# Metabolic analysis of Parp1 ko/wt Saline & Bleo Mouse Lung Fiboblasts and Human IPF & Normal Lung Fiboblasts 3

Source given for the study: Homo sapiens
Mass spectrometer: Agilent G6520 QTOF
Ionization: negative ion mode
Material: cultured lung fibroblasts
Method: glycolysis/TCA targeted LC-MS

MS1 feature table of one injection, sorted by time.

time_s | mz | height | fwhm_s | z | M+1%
1335 | 332.915 | 9.0e2 | 54 | - | -
1335 | 281.247 | 4.9e2 | 13 | - | -
1337 | 284.267 | 8.8e2 | 71 | - | -
1337 | 248.039 | 7.8e2 | 7 | - | -
1337 | 143.107 | 7.7e2 | 24 | - | -
1337 | 299.004 | 6.6e2 | 37 | - | -
1338 | 197.806 | 6.7e2 | 24 | - | -
1339 | 171.133 | 7.8e2 | 13 | - | -
1339 | 211.931 | 5.4e2 | 22 | - | -
1340 | 1010.031 | 5.5e2 | 8 | - | -
1343 | 310.900 | 9.9e2 | 49 | - | -
1344 | 116.969 | 7.1e2 | 5 | - | -
1344 | 978.977 | 4.8e2 | 15 | - | -
1345 | 257.818 | 8.0e2 | 21 | - | -
1345 | 1010.014 | 5.4e2 | 11 | - | -
1345 | 339.028 | 4.8e2 | 4 | - | -
1346 | 338.985 | 5.2e2 | 8 | - | -
1347 | 272.880 | 7.0e2 | 11 | - | -
1347 | 195.810 | 4.9e2 | 21 | - | -
1348 | 195.031 | 6.1e2 | 25 | - | -
1348 | 259.919 | 5.8e2 | 34 | - | -
1348 | 335.899 | 5.4e2 | 11 | - | -
1349 | 209.064 | 5.7e2 | 15 | - | -
1350 | 487.285 | 1.0e3 | 33 | - | -
1350 | 248.044 | 1.0e3 | 13 | - | -
1350 | 364.887 | 9.6e2 | 39 | - | -
1350 | 503.275 | 6.5e2 | 53 | - | -
1351 | 143.104 | 5.8e2 | 10 | - | -
1351 | 1007.987 | 5.5e2 | 15 | - | -
1353 | 256.237 | 9.0e2 | 5 | - | -
1353 | 263.056 | 6.1e2 | 9 | - | -
1353 | 693.972 | 5.4e2 | 27 | - | -
1353 | 129.091 | 4.9e2 | 17 | - | -
1354 | 1034.978 | 6.5e2 | 8 | - | -
1354 | 310.905 | 6.4e2 | 11 | - | -
1354 | 311.906 | 5.8e2 | 9 | - | -
1354 | 882.012 | 5.2e2 | 5 | - | -
1355 | 325.016 | 9.2e2 | 34 | - | -
1355 | 116.929 | 4.8e2 | 35 | - | -
1356 | 116.972 | 7.4e2 | 18 | - | -
1356 | 313.907 | 6.7e2 | 47 | - | -
1356 | 248.047 | 6.0e2 | 4 | - | -
1356 | 329.920 | 5.1e2 | 37 | - | -
1357 | 335.903 | 4.8e2 | 21 | - | -
1358 | 263.052 | 9.0e2 | 39 | - | -
1358 | 171.101 | 8.3e2 | 75 | - | -
1359 | 332.917 | 7.5e2 | 10 | - | -
1360 | 366.883 | 5.6e2 | 40 | - | -
1360 | 209.072 | 4.9e2 | 6 | - | -
1361 | 978.985 | 5.2e2 | 12 | - | -
1362 | 208.071 | 9.5e2 | 65 | - | -
1362 | 227.200 | 5.1e2 | 14 | - | -
1363 | 241.217 | 8.5e2 | 7 | - | -
1364 | 882.022 | 6.2e2 | 45 | - | -
1364 | 489.281 | 6.1e2 | 27 | - | -
1364 | 212.925 | 5.5e2 | 7 | - | -
1364 | 214.916 | 5.0e2 | 8 | - | -
1365 | 136.891 | 1.0e3 | 55 | - | -
1365 | 211.930 | 6.0e2 | 18 | - | -
1366 | 257.922 | 8.5e2 | 40 | - | -
1367 | 129.091 | 6.1e2 | 17 | - | -
1367 | 255.819 | 5.2e2 | 9 | - | -
1367 | 276.930 | 5.1e2 | 13 | - | -
1368 | 235.180 | 5.9e2 | 62 | - | -
1368 | 285.046 | 5.8e2 | 8 | - | -
1369 | 287.908 | 7.0e2 | 9 | - | -
1370 | 248.047 | 7.5e2 | 9 | - | -
1370 | 195.031 | 6.9e2 | 21 | - | -
1370 | 1177.236 | 6.0e2 | 61 | - | -
1370 | 331.916 | 5.6e2 | 66 | - | -
1371 | 728.998 | 5.4e2 | 7 | - | -
1372 | 287.911 | 8.9e2 | 32 | - | -
1372 | 173.077 | 5.6e2 | 44 | - | -
1373 | 487.280 | 9.9e2 | 11 | - | -
1373 | 212.930 | 5.7e2 | 14 | - | -
1373 | 306.074 | 5.2e2 | 18 | - | -
1374 | 195.811 | 5.4e2 | 10 | - | -
1374 | 176.895 | 5.4e2 | 24 | - | -
1375 | 197.806 | 7.0e2 | 24 | - | -
1375 | 311.908 | 5.2e2 | 19 | - | -
1375 | 989.022 | 5.1e2 | 7 | - | -
1376 | 177.036 | 6.0e2 | 13 | - | -
1377 | 143.106 | 7.4e2 | 76 | - | -
1377 | 958.233 | 5.6e2 | 6 | - | -
1378 | 272.882 | 1.0e3 | 37 | - | -
1378 | 298.999 | 5.6e2 | 13 | - | -
1379 | 332.914 | 7.8e2 | 34 | - | -
1379 | 186.973 | 6.9e2 | 43 | - | -
1380 | 171.136 | 1.0e3 | 77 | - | -
1380 | 372.967 | 8.5e2 | 6 | - | -
1380 | 260.917 | 6.5e2 | 10 | - | -
1380 | 1007.994 | 6.3e2 | 19 | - | -
1380 | 325.011 | 5.0e2 | 16 | - | -
1383 | 856.979 | 9.3e2 | 47 | - | -
1383 | 581.955 | 8.2e2 | 39 | - | -
1383 | 171.103 | 6.9e2 | 11 | - | -
1383 | 709.940 | 5.9e2 | 110 | - | -
1383 | 1177.236 | 5.8e2 | 33 | - | -
1384 | 255.820 | 8.3e2 | 31 | - | -
1384 | 177.042 | 5.5e2 | 14 | - | -
1385 | 116.972 | 8.7e2 | 38 | - | -
1386 | 311.906 | 4.9e2 | 17 | - | -
1388 | 156.945 | 9.9e2 | 121 | - | -
1389 | 152.936 | 5.5e2 | 6 | - | -
1389 | 693.964 | 5.2e2 | 16 | - | -
1390 | 248.043 | 7.7e2 | 34 | - | -
1390 | 197.805 | 5.7e2 | 9 | - | -
1390 | 195.906 | 5.4e2 | 16 | - | -
1391 | 305.022 | 6.9e2 | 77 | - | -
1393 | 332.910 | 8.2e2 | 6 | - | -
1394 | 827.985 | 1.1e3 | 61 | - | -
1394 | 940.003 | 5.4e2 | 39 | - | -
1394 | 866.006 | 5.1e2 | 31 | - | -
1395 | 299.004 | 6.4e2 | 24 | - | -
1395 | 366.884 | 5.6e2 | 20 | - | -
1396 | 196.903 | 6.3e2 | 49 | - | -
1396 | 276.930 | 5.8e2 | 13 | - | -
1397 | 272.886 | 6.8e2 | 17 | - | -
1398 | 171.102 | 7.8e2 | 39 | - | -
1399 | 248.041 | 7.6e2 | 7 | - | -
1399 | 211.065 | 5.5e2 | 9 | - | -
1400 | 193.054 | 1.0e3 | 13 | - | -
1400 | 313.911 | 5.6e2 | 14 | - | -
1401 | 310.900 | 9.3e2 | 21 | - | -
1402 | 257.816 | 7.7e2 | 14 | - | -
1402 | 314.906 | 7.5e2 | 71 | - | -
1402 | 728.994 | 5.1e2 | 61 | - | -
1402 | 219.843 | 4.9e2 | 35 | - | -
1403 | 121.030 | 8.9e2 | 23 | - | -
1403 | 248.044 | 7.4e2 | 9 | - | -
1404 | 209.068 | 6.5e2 | 15 | - | -
1405 | 364.890 | 7.7e2 | 21 | - | -
1406 | 487.285 | 8.4e2 | 77 | - | -
1406 | 311.909 | 6.5e2 | 19 | - | -
1407 | 195.031 | 6.8e2 | 20 | - | -
1409 | 470.253 | 5.3e2 | 31 | - | -
1410 | 284.266 | 9.6e2 | 15 | - | -
1410 | 1007.999 | 6.8e2 | 71 | - | -
1410 | 276.934 | 5.0e2 | 21 | - | -
1411 | 257.819 | 5.6e2 | 6 | - | -
1412 | 313.907 | 6.9e2 | 14 | - | -
1412 | 195.809 | 4.9e2 | 54 | - | -
1412 | 176.894 | 4.9e2 | 13 | - | -
1413 | 186.973 | 5.3e2 | 10 | - | -
1414 | 263.052 | 8.7e2 | 15 | - | -
1414 | 248.043 | 6.8e2 | 13 | - | -
1415 | 208.070 | 9.2e2 | 30 | - | -
1416 | 866.000 | 6.8e2 | 18 | - | -
1417 | 173.078 | 5.8e2 | 7 | - | -
1417 | 257.922 | 4.8e2 | 8 | - | -
1418 | 241.219 | 6.8e2 | 10 | - | -
1419 | 310.903 | 7.6e2 | 17 | - | -
1419 | 581.959 | 7.4e2 | 14 | - | -
1419 | 121.032 | 6.2e2 | 11 | - | -
1419 | 281.248 | 5.3e2 | 29 | - | -
1420 | 263.049 | 7.1e2 | 9 | - | -
1420 | 227.201 | 6.0e2 | 21 | - | -
1420 | 299.005 | 5.8e2 | 28 | - | -
1421 | 115.077 | 6.1e2 | 11 | - | -
1422 | 325.015 | 8.1e2 | 20 | - | -
1422 | 257.817 | 7.1e2 | 13 | - | -
1422 | 195.032 | 5.6e2 | 8 | - | -
1423 | 364.888 | 9.7e2 | 34 | - | -
1423 | 272.883 | 7.2e2 | 25 | - | -
1423 | 287.908 | 6.4e2 | 11 | - | -
1424 | 162.839 | 5.5e2 | 34 | - | -
1426 | 248.968 | 8.8e2 | 6 | - | -
1426 | 274.054 | 5.6e2 | 20 | - | -
1426 | 311.906 | 5.2e2 | 17 | - | -
1427 | 285.049 | 5.9e2 | 12 | - | -
1429 | 313.908 | 4.8e2 | 10 | - | -
1430 | 1010.018 | 6.0e2 | 42 | - | -
1430 | 113.020 | 4.9e2 | 8 | - | -
1431 | 1080.004 | 7.2e2 | 45 | - | -
1431 | 173.077 | 5.5e2 | 19 | - | -
1431 | 470.255 | 5.3e2 | 21 | - | -
1431 | 274.879 | 5.2e2 | 12 | - | -
1432 | 223.018 | 5.8e2 | 21 | - | -
1432 | 160.840 | 5.4e2 | 87 | - | -
1433 | 257.925 | 8.4e2 | 57 | - | -
1434 | 156.945 | 1.1e3 | 13 | - | -
1435 | 115.075 | 8.8e2 | 13 | - | -
1435 | 192.956 | 6.3e2 | 26 | - | -
1435 | 197.808 | 5.2e2 | 5 | - | -
1436 | 882.024 | 6.4e2 | 34 | - | -
1437 | 214.913 | 6.3e2 | 8 | - | -
1437 | 195.029 | 5.2e2 | 7 | - | -
1438 | 209.066 | 6.8e2 | 51 | - | -
1439 | 314.905 | 7.6e2 | 29 | - | -
1440 | 234.921 | 1.0e3 | 11 | - | -
1440 | 263.052 | 9.8e2 | 12 | - | -
1440 | 331.913 | 5.5e2 | 19 | - | -
1442 | 248.039 | 7.6e2 | 8 | - | -
1442 | 186.971 | 5.9e2 | 20 | - | -
1443 | 193.052 | 1.0e3 | 23 | - | -
1443 | 287.910 | 6.2e2 | 11 | - | -
1444 | 171.101 | 7.1e2 | 35 | - | -
1444 | 999.012 | 5.0e2 | 26 | - | -
1445 | 882.018 | 5.8e2 | 20 | - | -
1445 | 121.030 | 5.0e2 | 21 | - | -
1446 | 272.880 | 6.7e2 | 23 | - | -
1446 | 197.805 | 5.7e2 | 17 | - | -
1447 | 272.884 | 7.4e2 | 7 | - | -
1447 | 581.953 | 6.2e2 | 22 | - | -
1447 | 227.201 | 5.6e2 | 22 | - | -
1448 | 171.136 | 5.9e2 | 24 | - | -
1449 | 248.968 | 9.9e2 | 12 | - | -
1450 | 470.251 | 5.3e2 | 33 | - | -
1451 | 1063.021 | 8.4e2 | 35 | - | -
1451 | 241.215 | 6.2e2 | 57 | - | -
1451 | 978.975 | 6.1e2 | 22 | - | -
1451 | 116.927 | 5.5e2 | 26 | - | -
1451 | 142.019 | 4.8e2 | 30 | - | -
1452 | 982.397 | 8.6e2 | 6 | - | -
1452 | 274.050 | 5.1e2 | 16 | - | -
1453 | 257.815 | 6.3e2 | 12 | - | -
1454 | 173.076 | 5.9e2 | 18 | - | -
1455 | 263.057 | 6.3e2 | 10 | - | -
1456 | 177.038 | 6.9e2 | 18 | - | -
1456 | 1010.024 | 6.1e2 | 41 | - | -
1456 | 195.030 | 5.0e2 | 10 | - | -
1457 | 310.904 | 6.9e2 | 10 | - | -
1457 | 314.908 | 6.3e2 | 13 | - | -
1458 | 196.903 | 5.2e2 | 23 | - | -
1459 | 487.288 | 8.7e2 | 21 | - | -
1459 | 208.070 | 8.1e2 | 28 | - | -
1460 | 332.917 | 6.3e2 | 9 | - | -
1461 | 233.922 | 9.9e2 | 22 | - | -
1462 | 299.003 | 8.3e2 | 45 | - | -
1462 | 272.884 | 7.5e2 | 16 | - | -
1462 | 709.940 | 6.2e2 | 54 | - | -
1462 | 235.180 | 5.1e2 | 27 | - | -
1463 | 882.028 | 5.2e2 | 12 | - | -
1465 | 115.077 | 5.6e2 | 9 | - | -
1466 | 208.069 | 8.2e2 | 12 | - | -
1467 | 325.012 | 4.9e2 | 8 | - | -
1468 | 270.939 | 5.3e2 | 21 | - | -
1469 | 259.921 | 6.6e2 | 12 | - | -
1469 | 212.931 | 5.9e2 | 11 | - | -
1469 | 284.270 | 5.6e2 | 6 | - | -
1470 | 257.926 | 8.5e2 | 17 | - | -
1470 | 143.105 | 6.0e2 | 49 | - | -
1471 | 156.947 | 8.6e2 | 8 | - | -
1471 | 195.809 | 5.7e2 | 10 | - | -
1472 | 256.235 | 1.0e3 | 76 | - | -
1472 | 314.905 | 7.9e2 | 13 | - | -
1472 | 186.973 | 6.7e2 | 29 | - | -
1473 | 248.043 | 9.3e2 | 33 | - | -
1473 | 272.881 | 7.8e2 | 19 | - | -
1473 | 177.043 | 6.1e2 | 7 | - | -
1473 | 287.913 | 5.8e2 | 7 | - | -
1473 | 214.910 | 5.6e2 | 13 | - | -
1475 | 423.090 | 4.9e2 | 9 | - | -
1476 | 332.914 | 8.4e2 | 86 | - | -
1477 | 208.072 | 1.0e3 | 11 | - | -
1477 | 173.078 | 6.1e2 | 19 | - | -
1477 | 270.942 | 5.0e2 | 6 | - | -
1478 | 693.968 | 5.9e2 | 14 | - | -
1479 | 116.929 | 5.2e2 | 10 | - | -
1479 | 195.811 | 5.2e2 | 9 | - | -
1479 | 162.838 | 5.0e2 | 19 | - | -
1480 | 396.862 | 4.9e2 | 11 | - | -
1481 | 214.915 | 5.0e2 | 15 | - | -
1482 | 271.085 | 6.1e2 | 17 | - | -
1482 | 305.022 | 5.6e2 | 17 | - | -
1484 | 984.007 | 1.1e3 | 20 | - | -
1485 | 196.905 | 5.6e2 | 11 | - | -
1485 | 253.022 | 5.0e2 | 6 | - | -
1486 | 257.920 | 4.9e2 | 15 | - | -
1487 | 171.103 | 7.2e2 | 9 | - | -
1487 | 219.844 | 4.8e2 | 16 | - | -
1489 | 276.933 | 5.0e2 | 18 | - | -
1489 | 272.884 | 8.6e2 | 4 | - | -
1489 | 143.108 | 7.0e2 | 15 | - | -
1490 | 332.910 | 5.9e2 | 13 | - | -
1491 | 257.924 | 6.0e2 | 30 | - | -
1492 | 195.032 | 6.4e2 | 10 | - | -
1492 | 177.038 | 6.3e2 | 36 | - | -
1492 | 221.841 | 5.0e2 | 10 | - | -
1493 | 94.980 | 6.3e2 | 24 | - | -
1493 | 325.018 | 5.7e2 | 43 | - | -
1493 | 211.930 | 5.3e2 | 10 | - | -
1493 | 294.886 | 5.2e2 | 13 | - | -
1493 | 219.845 | 5.0e2 | 25 | - | -
1495 | 332.914 | 6.5e2 | 9 | - | -
1495 | 227.199 | 5.7e2 | 25 | - | -
1497 | 241.217 | 6.2e2 | 26 | - | -
1497 | 223.017 | 6.2e2 | 13 | - | -
1497 | 939.998 | 6.2e2 | 32 | - | -
1497 | 171.100 | 6.0e2 | 13 | - | -
1497 | 314.909 | 5.6e2 | 6 | - | -
1497 | 274.051 | 4.9e2 | 28 | - | -
1498 | 186.973 | 7.4e2 | 45 | - | -
1498 | 272.882 | 6.5e2 | 18 | - | -
1498 | 299.008 | 5.4e2 | 10 | - | -
1499 | 983.995 | 1.1e3 | 19 | - | -
1499 | 1063.017 | 7.5e2 | 42 | - | -
1499 | 1007.991 | 6.6e2 | 10 | - | -
1499 | 173.078 | 6.3e2 | 11 | - | -
1499 | 287.908 | 5.1e2 | 7 | - | -
1500 | 196.902 | 7.6e2 | 11 | - | -
1500 | 284.268 | 7.1e2 | 33 | - | -
1500 | 285.046 | 6.0e2 | 8 | - | -
1500 | 195.035 | 5.4e2 | 14 | - | -
1501 | 310.900 | 9.8e2 | 87 | - | -
1502 | 882.024 | 6.4e2 | 74 | - | -
1502 | 255.824 | 4.9e2 | 10 | - | -
1504 | 171.137 | 7.2e2 | 48 | - | -
1504 | 211.932 | 6.2e2 | 30 | - | -
1505 | 310.898 | 8.8e2 | 16 | - | -
1505 | 983.220 | 5.4e2 | 9 | - | -
1506 | 581.956 | 6.6e2 | 51 | - | -
1506 | 981.715 | 5.8e2 | 14 | - | -
1507 | 209.065 | 5.6e2 | 10 | - | -
1509 | 171.101 | 8.0e2 | 14 | - | -
1510 | 325.015 | 7.3e2 | 21 | - | -
1510 | 299.006 | 4.9e2 | 8 | - | -
1512 | 129.092 | 5.5e2 | 7 | - | -
1512 | 325.019 | 5.4e2 | 8 | - | -
1512 | 192.956 | 5.3e2 | 36 | - | -
1512 | 223.018 | 4.9e2 | 9 | - | -
1513 | 116.971 | 6.8e2 | 10 | - | -
1513 | 227.202 | 5.8e2 | 4 | - | -
1513 | 116.929 | 5.1e2 | 11 | - | -
1515 | 299.002 | 7.0e2 | 19 | - | -
1517 | 263.051 | 7.6e2 | 29 | - | -
1517 | 195.036 | 5.2e2 | 11 | - | -
1519 | 177.041 | 6.2e2 | 34 | - | -
1521 | 257.818 | 7.1e2 | 59 | - | -
1521 | 257.925 | 6.8e2 | 40 | - | -
1521 | 212.927 | 5.3e2 | 9 | - | -
1522 | 332.913 | 6.2e2 | 38 | - | -
1523 | 248.045 | 1.0e3 | 38 | - | -
1523 | 227.201 | 5.8e2 | 6 | - | -
1524 | 121.033 | 6.1e2 | 18 | - | -
1524 | 241.218 | 5.8e2 | 18 | - | -
1525 | 272.883 | 9.1e2 | 28 | - | -
1525 | 287.910 | 6.6e2 | 29 | - | -
1525 | 983.207 | 5.6e2 | 11 | - | -
1525 | 311.907 | 5.5e2 | 29 | - | -
1525 | 285.046 | 5.1e2 | 5 | - | -
1526 | 314.906 | 7.8e2 | 20 | - | -
1527 | 197.040 | 8.2e2 | 13 | - | -
1527 | 116.926 | 6.3e2 | 11 | - | -
1527 | 693.968 | 4.9e2 | 16 | - | -
1528 | 253.018 | 5.5e2 | 15 | - | -
1528 | 260.916 | 5.2e2 | 12 | - | -
1529 | 487.285 | 5.9e2 | 9 | - | -
1530 | 209.064 | 5.3e2 | 20 | - | -
1531 | 709.940 | 5.4e2 | 21 | - | -
1531 | 211.062 | 4.9e2 | 10 | - | -
1532 | 310.902 | 9.6e2 | 21 | - | -
1532 | 197.044 | 7.0e2 | 9 | - | -
1532 | 173.076 | 5.9e2 | 13 | - | -
1532 | 195.904 | 4.9e2 | 16 | - | -
1532 | 195.810 | 4.9e2 | 23 | - | -
1533 | 336.895 | 7.3e2 | 6 | - | -
1533 | 171.136 | 7.0e2 | 36 | - | -
1534 | 259.917 | 4.9e2 | 12 | - | -
1535 | 755.982 | 8.4e2 | 40 | - | -
1535 | 366.885 | 5.6e2 | 44 | - | -
1536 | 983.997 | 1.1e3 | 6 | - | -
1536 | 233.925 | 9.4e2 | 9 | - | -
1536 | 177.037 | 4.9e2 | 4 | - | -
1538 | 364.891 | 9.0e2 | 13 | - | -
1538 | 287.912 | 5.0e2 | 6 | - | -
1539 | 285.045 | 6.5e2 | 17 | - | -
1539 | 274.052 | 4.9e2 | 7 | - | -
1540 | 94.980 | 5.0e2 | 20 | - | -
1541 | 121.029 | 9.1e2 | 15 | - | -
1541 | 115.074 | 5.7e2 | 13 | - | -
1541 | 211.930 | 5.3e2 | 29 | - | -
1542 | 255.820 | 7.0e2 | 50 | - | -
1542 | 299.006 | 6.9e2 | 15 | - | -
1543 | 709.944 | 5.1e2 | 42 | - | -
1544 | 1080.007 | 7.2e2 | 75 | - | -
1544 | 1010.020 | 7.1e2 | 88 | - | -
1544 | 909.054 | 6.3e2 | 58 | - | -
1544 | 1007.987 | 5.8e2 | 20 | - | -
1545 | 212.926 | 5.2e2 | 12 | - | -
1545 | 209.067 | 5.1e2 | 12 | - | -
1545 | 173.073 | 4.9e2 | 5 | - | -
1546 | 195.031 | 6.7e2 | 22 | - | -
1546 | 263.054 | 6.5e2 | 16 | - | -
1547 | 332.914 | 5.7e2 | 15 | - | -
1547 | 223.018 | 5.5e2 | 31 | - | -
1548 | 197.041 | 9.2e2 | 21 | - | -
1548 | 284.265 | 7.1e2 | 39 | - | -
1548 | 227.200 | 5.9e2 | 16 | - | -
1549 | 119.135 | 1.1e3 | 16 | - | -
1549 | 272.886 | 6.6e2 | 9 | - | -
1549 | 255.824 | 4.9e2 | 7 | - | -
1550 | 310.900 | 9.7e2 | 57 | - | -
1550 | 487.281 | 6.5e2 | 8 | - | -
1551 | 272.881 | 7.7e2 | 41 | - | -
1552 | 177.041 | 6.4e2 | 6 | - | -
1554 | 305.021 | 6.1e2 | 49 | - | -
1555 | 263.049 | 9.1e2 | 16 | - | -
1555 | 248.044 | 8.1e2 | 22 | - | -
1555 | 503.275 | 5.2e2 | 16 | - | -
